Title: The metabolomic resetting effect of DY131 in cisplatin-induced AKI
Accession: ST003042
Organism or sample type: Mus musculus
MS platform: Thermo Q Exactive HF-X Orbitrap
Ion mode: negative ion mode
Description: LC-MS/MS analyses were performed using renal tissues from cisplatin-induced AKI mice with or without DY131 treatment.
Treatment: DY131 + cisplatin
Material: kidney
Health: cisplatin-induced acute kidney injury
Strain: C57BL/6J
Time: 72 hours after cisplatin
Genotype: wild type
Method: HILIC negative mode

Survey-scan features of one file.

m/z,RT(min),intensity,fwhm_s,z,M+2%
210.994,0.37,6.9e5,3,-,-
283.067,0.40,1.4e6,4,-,-
228.871,0.40,7.5e5,4,-,-
226.874,0.40,7.4e5,4,-,-
204.981,0.40,5.0e5,4,-,-
207.993,0.40,3.0e5,4,-,-
187.006,0.42,1.3e8,4,1,4
172.990,0.42,2.3e7,4,1,-
293.178,0.42,5.2e6,4,-,-
107.049,0.42,4.2e6,4,-,-
360.066,0.42,3.9e6,4,1,-
321.210,0.42,1.2e6,4,-,-
93.033,0.42,9.8e5,3,-,-
194.942,0.42,8.4e5,4,-,-
465.302,0.44,1.1e8,4,1,-
265.148,0.44,4.8e6,4,-,-
463.289,0.44,2.1e6,4,-,-
309.173,0.44,1.1e6,4,-,-
239.996,0.44,7.6e5,4,-,-
233.012,0.45,1.1e6,4,-,-
325.183,0.47,2.3e7,4,1,-
339.199,0.47,1.9e7,4,1,-
303.052,0.47,8.9e5,4,-,-
80.964,0.47,3.9e5,6,-,-
212.001,0.48,2.1e8,4,1,5
311.168,0.48,2.0e7,4,1,-
297.152,0.48,8.0e6,4,1,-
362.080,0.48,2.1e6,3,-,-
79.956,0.48,9.6e5,6,-,-
249.007,0.48,5.5e5,3,-,-
251.095,0.50,5.8e6,3,-,-
217.016,0.50,3.7e6,3,-,-
135.970,0.50,2.3e6,13,-,-
112.985,0.50,8.7e5,5,-,-
203.001,0.50,6.5e5,7,-,-
114.935,0.51,3.0e6,6,-,-
165.040,0.51,2.9e6,4,-,-
239.059,0.51,2.6e6,4,-,-
223.028,0.51,1.9e6,4,-,-
723.519,0.51,1.8e6,4,1,-
